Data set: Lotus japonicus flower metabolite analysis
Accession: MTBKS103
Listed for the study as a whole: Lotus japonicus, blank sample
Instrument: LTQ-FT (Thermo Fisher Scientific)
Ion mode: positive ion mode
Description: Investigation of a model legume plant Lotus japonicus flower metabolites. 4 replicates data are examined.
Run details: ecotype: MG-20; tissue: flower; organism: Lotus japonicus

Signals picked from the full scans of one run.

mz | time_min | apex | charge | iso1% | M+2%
266.233 | 11.98 | 6.5e4 | - | - | -
242.150 | 11.98 | 2.7e4 | - | - | -
338.254 | 12.00 | 1.5e4 | - | - | -
782.256 | 12.01 | 2.4e4 | - | - | -
496.086 | 12.01 | 2.1e4 | - | - | -
628.178 | 12.02 | 1.0e5 | - | - | -
362.085 | 12.02 | 4.4e4 | - | - | -
333.070 | 12.03 | 2.9e4 | - | - | -
340.172 | 12.03 | 2.5e4 | - | - | -
281.159 | 12.03 | 2.2e4 | - | - | -
312.140 | 12.06 | 4.6e4 | - | - | -
629.171 | 12.06 | 2.9e4 | - | - | -
266.233 | 12.09 | 5.5e4 | - | - | -
532.187 | 12.09 | 2.0e4 | - | - | -
426.208 | 12.10 | 4.6e4 | - | - | -
368.145 | 12.10 | 2.0e4 | - | - | -
280.152 | 12.12 | 1.8e4 | - | - | -
385.129 | 12.13 | 4.7e4 | - | - | -
394.182 | 12.15 | 2.6e4 | - | - | -
338.254 | 12.16 | 7.4e4 | - | - | -
646.256 | 12.16 | 3.6e4 | - | - | -
896.326 | 12.16 | 3.5e4 | - | - | -
231.134 | 12.16 | 3.2e4 | - | - | -
279.162 | 12.16 | 1.5e4 | - | - | -
398.202 | 12.19 | 1.2e5 | 1 | 18 | -
516.229 | 12.19 | 5.1e4 | - | - | -
284.134 | 12.21 | 2.6e4 | - | - | -
282.191 | 12.21 | 1.4e4 | - | - | -
295.113 | 12.22 | 2.0e4 | - | - | -
458.223 | 12.22 | 1.4e5 | 1 | 18 | -
522.379 | 12.22 | 2.0e4 | - | - | -
649.156 | 12.24 | 2.9e4 | - | - | -
344.155 | 12.24 | 5.0e4 | - | - | -
349.111 | 12.24 | 1.8e4 | - | - | -
321.166 | 12.24 | 1.6e4 | - | - | -
627.163 | 12.25 | 1.4e5 | - | - | -
414.235 | 12.25 | 4.1e4 | - | - | -
407.203 | 12.25 | 1.9e4 | - | - | -
778.298 | 12.27 | 6.6e4 | - | - | -
476.216 | 12.27 | 4.4e4 | - | - | -
362.148 | 12.29 | 3.7e4 | - | - | -
319.150 | 12.29 | 2.5e4 | - | - | -
428.213 | 12.29 | 2.0e4 | - | - | -
249.206 | 12.30 | 4.6e4 | - | - | -
779.301 | 12.30 | 2.1e4 | - | - | -
232.137 | 12.30 | 1.4e4 | - | - | -
461.261 | 12.32 | 2.5e4 | - | - | -
362.148 | 12.33 | 3.0e4 | - | - | -
321.040 | 12.34 | 2.0e4 | - | - | -
704.225 | 12.35 | 3.4e4 | - | - | -
402.160 | 12.36 | 2.6e4 | - | - | -
362.086 | 12.36 | 1.2e5 | - | - | -
669.185 | 12.36 | 2.1e4 | - | - | -
266.233 | 12.38 | 7.8e4 | - | - | -
387.224 | 12.38 | 5.1e4 | - | - | -
398.129 | 12.39 | 3.2e4 | - | - | -
215.139 | 12.39 | 2.3e4 | - | - | -
532.187 | 12.41 | 3.0e4 | - | - | -
782.257 | 12.41 | 2.2e4 | 1 | 40 | -
460.240 | 12.41 | 1.6e4 | - | - | -
221.150 | 12.41 | 1.5e4 | - | - | -
483.066 | 12.44 | 5.7e4 | - | - | -
415.156 | 12.44 | 3.4e4 | - | - | -
392.027 | 12.46 | 1.8e4 | - | - | -
250.211 | 12.47 | 5.3e4 | - | - | -
637.190 | 12.47 | 4.2e4 | - | - | -
420.111 | 12.47 | 1.6e4 | - | - | -
249.206 | 12.49 | 5.4e4 | - | - | -
314.593 | 12.50 | 4.5e4 | - | - | -
315.089 | 12.50 | 1.4e4 | - | - | -
440.150 | 12.51 | 7.8e4 | - | - | -
294.264 | 12.52 | 4.9e4 | 1 | 15 | -
224.186 | 12.52 | 1.9e4 | - | - | -
407.615 | 12.52 | 1.6e4 | - | - | -
207.159 | 12.52 | 1.4e4 | - | - | -
391.284 | 12.53 | 5.4e4 | - | - | -
266.233 | 12.55 | 8.7e4 | - | - | -
270.155 | 12.56 | 4.0e4 | - | - | -
369.129 | 12.56 | 3.2e4 | - | - | -
252.217 | 12.56 | 1.8e4 | - | - | -
223.108 | 12.56 | 1.6e4 | - | - | -
307.186 | 12.56 | 1.6e4 | - | - | -
268.139 | 12.58 | 2.0e4 | - | - | -
329.134 | 12.58 | 2.0e4 | - | - | -
666.246 | 12.59 | 1.2e5 | 1 | 24 | -
294.264 | 12.59 | 9.9e4 | - | - | -
357.166 | 12.59 | 2.6e4 | - | - | -
267.236 | 12.59 | 1.3e4 | - | - | -
649.219 | 12.61 | 3.1e4 | - | - | -
319.150 | 12.61 | 1.6e4 | - | - | -
868.273 | 12.61 | 1.4e4 | - | - | -
828.278 | 12.62 | 9.8e4 | 1 | 38 | -
279.155 | 12.62 | 9.7e4 | - | - | -
346.161 | 12.64 | 1.3e4 | - | - | -
279.155 | 12.65 | 1.3e5 | - | - | -
671.202 | 12.65 | 5.3e4 | 1 | 30 | -
522.379 | 12.65 | 2.2e4 | - | - | -
818.294 | 12.65 | 2.0e4 | - | - | -
1428.529 | 12.65 | 1.8e4 | - | - | -
830.270 | 12.67 | 3.6e4 | - | - | -
338.254 | 12.67 | 7.4e4 | 1 | 20 | -
442.229 | 12.67 | 1.6e4 | - | - | -
252.217 | 12.68 | 4.6e4 | - | - | -
428.213 | 12.69 | 2.7e4 | - | - | -
282.191 | 12.69 | 2.7e4 | - | - | -
310.150 | 12.69 | 2.2e4 | - | - | -
529.224 | 12.70 | 8.2e4 | 1 | 19 | -
275.110 | 12.70 | 4.0e4 | - | - | -
527.232 | 12.70 | 3.2e4 | - | - | -
516.229 | 12.70 | 2.5e4 | - | - | -
420.112 | 12.70 | 1.4e4 | - | - | -
270.155 | 12.72 | 6.5e4 | - | - | -
486.219 | 12.72 | 3.9e4 | - | - | -
298.187 | 12.72 | 1.5e4 | - | - | -
525.216 | 12.73 | 2.8e4 | - | - | -
579.204 | 12.75 | 3.3e4 | - | - | -
296.170 | 12.75 | 3.1e4 | - | - | -
433.191 | 12.76 | 1.2e5 | - | - | -
536.198 | 12.76 | 3.5e4 | - | - | -
273.095 | 12.76 | 3.3e4 | - | - | -
223.108 | 12.76 | 2.5e4 | - | - | -
523.200 | 12.76 | 1.7e4 | - | - | -
868.274 | 12.76 | 1.6e4 | - | - | -
329.134 | 12.78 | 3.3e4 | - | - | -
457.182 | 12.78 | 2.6e4 | - | - | -
566.208 | 12.78 | 2.1e4 | - | - | -
461.213 | 12.78 | 1.7e4 | - | - | -
266.233 | 12.79 | 9.2e4 | - | - | -
430.280 | 12.79 | 2.1e4 | - | - | -
295.267 | 12.85 | 3.0e4 | - | - | -
269.101 | 12.85 | 2.8e4 | - | - | -
518.209 | 12.87 | 3.6e4 | - | - | -
914.300 | 12.88 | 8.7e4 | - | - | -
271.188 | 12.93 | 1.5e4 | - | - | -
224.186 | 12.94 | 2.0e4 | - | - | -
321.094 | 12.98 | 1.8e4 | - | - | -
529.127 | 12.98 | 1.4e4 | - | - | -
266.233 | 12.99 | 1.0e5 | - | - | -
321.601 | 12.99 | 9.4e4 | - | - | -
273.094 | 12.99 | 1.3e4 | - | - | -
263.124 | 13.01 | 1.5e4 | - | - | -
207.159 | 13.01 | 1.5e4 | - | - | -
249.206 | 13.04 | 6.1e4 | - | - | -
252.217 | 13.04 | 4.3e4 | - | - | -
446.653 | 13.05 | 9.7e4 | - | - | -
443.644 | 13.05 | 3.0e4 | - | - | -
271.188 | 13.06 | 1.0e5 | - | - | -
664.230 | 13.08 | 1.0e5 | 1 | 27 | -
266.233 | 13.08 | 1.0e5 | - | - | -
498.157 | 13.08 | 2.0e4 | - | - | -
391.284 | 13.08 | 1.9e4 | - | - | -
321.600 | 13.10 | 1.0e5 | - | - | -
644.699 | 13.10 | 3.5e4 | - | - | -
322.097 | 13.11 | 5.5e4 | - | - | -
1287.389 | 13.11 | 3.3e4 | - | - | -
961.283 | 13.11 | 2.4e4 | - | - | -
663.174 | 13.13 | 5.6e4 | - | - | -
446.152 | 13.13 | 1.2e5 | - | - | -
388.197 | 13.13 | 8.6e4 | - | - | -
571.204 | 13.13 | 2.0e4 | - | - | -
285.146 | 13.14 | 6.4e4 | - | - | -
1281.375 | 13.14 | 7.9e4 | 1 | 60 | 30
249.206 | 13.14 | 5.8e4 | - | - | -
288.181 | 13.14 | 2.1e4 | - | - | -
784.288 | 13.14 | 1.6e4 | - | - | -
386.290 | 13.16 | 6.1e4 | 1 | 21 | -
224.186 | 13.16 | 2.2e4 | - | - | -
344.243 | 13.16 | 1.9e4 | - | - | -
389.200 | 13.16 | 1.9e4 | - | - | -
447.159 | 13.17 | 5.2e4 | - | - | -
284.099 | 13.19 | 5.9e4 | - | - | -
669.185 | 13.19 | 1.7e4 | - | - | -
252.217 | 13.22 | 3.0e4 | - | - | -
930.295 | 13.22 | 1.7e4 | - | - | -
270.155 | 13.23 | 8.7e4 | - | - | -
268.139 | 13.23 | 8.6e4 | - | - | -
249.206 | 13.25 | 5.4e4 | - | - | -
372.150 | 13.25 | 2.9e4 | - | - | -
273.095 | 13.28 | 9.7e4 | - | - | -
525.215 | 13.28 | 2.4e4 | - | - | -
505.249 | 13.30 | 8.2e4 | - | - | -
275.110 | 13.30 | 4.4e4 | - | - | -
298.185 | 13.31 | 2.5e4 | - | - | -
268.139 | 13.31 | 8.3e4 | - | - | -
527.231 | 13.31 | 3.1e4 | - | - | -
503.233 | 13.31 | 2.4e4 | - | - | -
296.170 | 13.31 | 2.3e4 | - | - | -
567.191 | 13.31 | 2.3e4 | - | - | -
253.128 | 13.31 | 2.1e4 | - | - | -
207.160 | 13.34 | 1.4e5 | - | - | -
401.240 | 13.34 | 1.2e5 | - | - | -
268.139 | 13.36 | 8.9e4 | - | - | -
627.173 | 13.37 | 2.0e4 | - | - | -
669.142 | 13.37 | 7.2e4 | 1 | 30 | -
215.139 | 13.37 | 2.3e4 | - | - | -
523.200 | 13.37 | 1.5e4 | - | - | -
271.186 | 13.39 | 8.7e4 | - | - | -
669.128 | 13.39 | 7.2e4 | - | - | -
383.145 | 13.39 | 3.4e4 | - | - | -
801.228 | 13.40 | 1.4e4 | - | - | -
266.233 | 13.42 | 9.9e4 | - | - | -
796.272 | 13.42 | 8.9e4 | 1 | 33 | -
224.186 | 13.42 | 1.7e4 | - | - | -
252.216 | 13.43 | 1.0e5 | - | - | -
271.189 | 13.43 | 7.4e4 | - | - | -
480.171 | 13.45 | 1.8e4 | - | - | -
400.146 | 13.45 | 1.4e4 | - | - | -
207.161 | 13.46 | 1.4e5 | - | - | -
282.155 | 13.46 | 4.9e4 | - | - | -
781.262 | 13.46 | 2.3e4 | - | - | -
546.145 | 13.48 | 1.6e4 | - | - | -
798.288 | 13.50 | 7.6e4 | 1 | 34 | -
271.190 | 13.52 | 9.9e4 | - | - | -
249.206 | 13.54 | 4.8e4 | 1 | 18 | -
567.197 | 13.54 | 4.1e4 | - | - | -
291.156 | 13.57 | 1.1e5 | - | - | -
277.103 | 13.57 | 3.0e4 | - | - | -
655.207 | 13.59 | 3.6e4 | - | - | -
296.171 | 13.59 | 2.9e4 | - | - | -
284.163 | 13.60 | 7.6e4 | - | - | -
266.233 | 13.60 | 1.0e5 | 1 | 18 | -
391.284 | 13.60 | 1.9e4 | - | - | -
372.150 | 13.62 | 4.0e4 | - | - | -
545.255 | 13.62 | 1.8e4 | - | - | -
572.266 | 13.65 | 3.1e4 | - | - | -
498.208 | 13.65 | 1.5e4 | - | - | -
224.186 | 13.67 | 1.7e4 | - | - | -
221.092 | 13.67 | 1.5e4 | - | - | -
442.192 | 13.68 | 1.9e4 | - | - | -
249.206 | 13.70 | 5.1e4 | 1 | 12 | -
298.150 | 13.70 | 2.1e4 | - | - | -
830.156 | 13.71 | 3.0e4 | - | - | -
266.233 | 13.73 | 1.0e5 | 1 | 16 | -
352.162 | 13.73 | 1.9e4 | - | - | -
567.198 | 13.76 | 3.3e4 | - | - | -
427.193 | 13.77 | 3.3e4 | - | - | -
555.239 | 13.80 | 1.5e4 | - | - | -
249.206 | 13.82 | 4.8e4 | - | - | -
577.222 | 13.82 | 2.3e4 | - | - | -
572.266 | 13.83 | 1.7e4 | - | - | -
683.158 | 13.85 | 2.3e4 | - | - | -
348.129 | 13.87 | 7.1e4 | 1 | 14 | -
252.217 | 13.88 | 3.8e4 | - | - | -
538.127 | 13.90 | 5.9e4 | - | - | -
300.104 | 13.91 | 6.6e4 | - | - | -
527.111 | 13.96 | 2.0e4 | - | - | -
224.186 | 13.96 | 1.7e4 | - | - | -
796.272 | 14.01 | 7.6e4 | 1 | 32 | -
271.188 | 14.04 | 1.7e4 | - | - | -
801.228 | 14.05 | 1.8e4 | - | - | -
252.217 | 14.07 | 3.7e4 | - | - | -
224.186 | 14.10 | 1.9e4 | - | - | -
298.151 | 14.11 | 7.0e4 | - | - | -
249.206 | 14.11 | 5.7e4 | - | - | -
267.236 | 14.11 | 1.6e4 | - | - | -
252.217 | 14.13 | 3.1e4 | - | - | -
271.188 | 14.13 | 1.5e4 | - | - | -
266.233 | 14.15 | 1.0e5 | - | - | -
297.166 | 14.16 | 1.6e4 | - | - | -
581.214 | 14.18 | 5.5e4 | - | - | -
285.083 | 14.18 | 2.2e4 | - | - | -
270.094 | 14.19 | 2.6e4 | - | - | -
207.159 | 14.19 | 1.3e4 | - | - | -
533.234 | 14.22 | 4.3e4 | - | - | -
287.132 | 14.22 | 2.0e4 | - | - | -
653.147 | 14.22 | 1.3e4 | - | - | -
517.200 | 14.25 | 9.8e4 | 1 | 19 | -
293.171 | 14.25 | 2.9e4 | - | - | -
294.118 | 14.25 | 2.3e4 | - | - | -
514.192 | 14.27 | 7.8e4 | 2 | 57 | -
645.731 | 14.27 | 5.8e4 | - | - | -
360.177 | 14.27 | 5.3e4 | - | - | -
885.352 | 14.27 | 3.6e4 | - | - | -
539.183 | 14.27 | 2.4e4 | - | - | -
761.297 | 14.28 | 1.2e5 | 2 | 67 | -
638.247 | 14.28 | 9.4e4 | - | - | -
522.178 | 14.28 | 6.0e4 | - | - | -
766.283 | 14.28 | 2.5e4 | - | - | -
646.232 | 14.30 | 5.1e4 | - | - | -
884.851 | 14.30 | 3.8e4 | - | - | -
786.289 | 14.30 | 1.9e4 | - | - | -
328.160 | 14.30 | 1.5e4 | - | - | -
276.192 | 14.31 | 1.3e5 | - | - | -
253.116 | 14.31 | 1.1e5 | - | - | -
495.209 | 14.31 | 4.0e4 | - | - | -
289.140 | 14.31 | 3.9e4 | - | - | -
762.301 | 14.31 | 3.5e4 | - | - | -
522.680 | 14.31 | 3.0e4 | - | - | -
232.137 | 14.31 | 2.8e4 | - | - | -
844.172 | 14.31 | 2.2e4 | - | - | -
390.639 | 14.31 | 2.1e4 | - | - | -
461.261 | 14.34 | 6.5e4 | - | - | -
249.206 | 14.39 | 5.0e4 | - | - | -
224.186 | 14.39 | 2.0e4 | - | - | -
266.233 | 14.41 | 1.0e5 | - | - | -
252.217 | 14.41 | 3.1e4 | - | - | -
298.150 | 14.44 | 1.7e4 | - | - | -
249.206 | 14.47 | 4.4e4 | - | - | -
252.217 | 14.47 | 3.6e4 | - | - | -
439.192 | 14.50 | 8.3e4 | 1 | 42 | -
444.149 | 14.51 | 4.1e4 | - | - | -
374.108 | 14.51 | 2.3e4 | - | - | -
266.233 | 14.53 | 1.0e5 | - | - | -
271.188 | 14.53 | 1.7e4 | - | - | -
249.206 | 14.54 | 4.6e4 | - | - | -
348.129 | 14.57 | 5.4e4 | - | - | -
379.157 | 14.57 | 2.2e4 | - | - | -
427.192 | 14.57 | 1.8e4 | - | - | -
353.084 | 14.57 | 1.4e4 | - | - | -
295.267 | 14.59 | 2.8e4 | - | - | -
267.236 | 14.59 | 1.7e4 | - | - | -
402.233 | 14.60 | 3.9e4 | - | - | -
224.185 | 14.60 | 1.4e4 | - | - | -
266.233 | 14.64 | 9.6e4 | - | - | -
322.297 | 14.65 | 2.9e4 | - | - | -
1162.389 | 14.67 | 2.9e4 | - | - | -
451.135 | 14.67 | 2.0e4 | - | - | -
467.012 | 14.67 | 1.8e4 | - | - | -
657.082 | 14.68 | 2.1e4 | - | - | -
224.076 | 14.70 | 4.6e4 | - | - | -
435.074 | 14.70 | 3.2e4 | - | - | -
336.311 | 14.70 | 2.3e4 | - | - | -
229.032 | 14.70 | 2.1e4 | - | - | -
437.051 | 14.70 | 1.4e4 | - | - | -
430.119 | 14.70 | 1.4e4 | - | - | -
295.267 | 14.73 | 2.5e4 | - | - | -
253.116 | 14.74 | 6.8e4 | - | - | -
240.180 | 14.74 | 1.4e4 | - | - | -
439.192 | 14.76 | 8.7e4 | 1 | 20 | -
266.233 | 14.77 | 1.0e5 | - | - | -
224.186 | 14.79 | 1.9e4 | - | - | -
539.192 | 14.80 | 4.1e4 | - | - | -
249.206 | 14.81 | 4.8e4 | 1 | 17 | -
252.217 | 14.81 | 2.9e4 | - | - | -
209.092 | 14.81 | 2.2e4 | - | - | -
552.142 | 14.84 | 5.0e4 | - | - | -
391.284 | 14.84 | 1.9e4 | - | - | -
568.138 | 14.84 | 1.8e4 | - | - | -
270.098 | 14.85 | 1.3e5 | - | - | -
295.151 | 14.87 | 7.4e4 | - | - | -
224.186 | 14.87 | 1.7e4 | - | - | -
553.147 | 14.88 | 1.9e4 | - | - | -
252.217 | 14.90 | 3.6e4 | - | - | -
342.117 | 14.91 | 4.2e4 | - | - | -
579.194 | 14.91 | 1.8e4 | - | - | -
271.188 | 14.91 | 1.6e4 | - | - | -
612.192 | 14.93 | 1.6e4 | - | - | -
320.135 | 14.94 | 3.4e4 | - | - | -
342.118 | 14.96 | 5.7e4 | - | - | -
240.181 | 14.96 | 8.0e4 | 1 | 13 | -
328.107 | 14.96 | 3.2e4 | - | - | -
365.192 | 14.96 | 1.5e4 | - | - | -
655.206 | 14.98 | 5.6e4 | - | - | -
252.217 | 14.98 | 3.5e4 | - | - | -
212.149 | 14.99 | 1.8e4 | - | - | -
267.236 | 15.02 | 1.6e4 | - | - | -
240.180 | 15.04 | 1.3e5 | - | - | -
599.158 | 15.04 | 6.5e4 | - | - | -
311.074 | 15.04 | 3.8e4 | - | - | -
277.139 | 15.05 | 2.8e4 | - | - | -
334.150 | 15.05 | 2.5e4 | - | - | -
294.264 | 15.07 | 1.1e5 | - | - | -
600.162 | 15.07 | 1.6e4 | - | - | -
249.206 | 15.08 | 4.9e4 | - | - | -
212.149 | 15.08 | 3.7e4 | - | - | -
689.201 | 15.08 | 1.8e4 | - | - | -
572.195 | 15.10 | 3.8e4 | - | - | -
427.192 | 15.10 | 2.0e4 | - | - | -
630.202 | 15.10 | 1.9e4 | - | - | -
545.232 | 15.11 | 6.9e4 | - | - | -
290.096 | 15.13 | 3.8e4 | - | - | -
307.186 | 15.13 | 2.0e4 | - | - | -
700.312 | 15.14 | 1.6e4 | - | - | -
249.206 | 15.14 | 5.1e4 | - | - | -
212.149 | 15.16 | 1.0e5 | - | - | -
480.219 | 15.16 | 1.4e4 | - | - | -
280.159 | 15.17 | 1.2e5 | - | - | -
444.148 | 15.17 | 6.2e4 | - | - | -
337.161 | 15.19 | 9.7e4 | - | - | -
860.351 | 15.19 | 9.1e4 | 1 | 32 | -
451.135 | 15.19 | 3.9e4 | - | - | -
241.184 | 15.19 | 2.7e4 | - | - | -
224.186 | 15.22 | 1.6e4 | - | - | -
391.284 | 15.22 | 1.5e4 | - | - | -
441.208 | 15.24 | 3.8e4 | - | - | -
252.217 | 15.25 | 2.5e4 | - | - | -
217.105 | 15.25 | 2.0e4 | - | - | -
277.139 | 15.27 | 3.2e4 | - | - | -
661.243 | 15.27 | 2.6e4 | - | - | -
342.116 | 15.28 | 7.5e4 | - | - | -
490.192 | 15.31 | 7.2e4 | - | - | -
249.206 | 15.32 | 1.2e5 | - | - | -
367.150 | 15.33 | 6.8e4 | - | - | -
425.185 | 15.34 | 1.5e5 | - | - | -
496.181 | 15.34 | 1.4e5 | - | - | -
282.095 | 15.34 | 8.0e4 | - | - | -
491.179 | 15.34 | 3.3e4 | - | - | -
541.201 | 15.36 | 7.5e4 | - | - | -
749.298 | 15.36 | 3.4e4 | - | - | -
620.731 | 15.36 | 3.2e4 | - | - | -
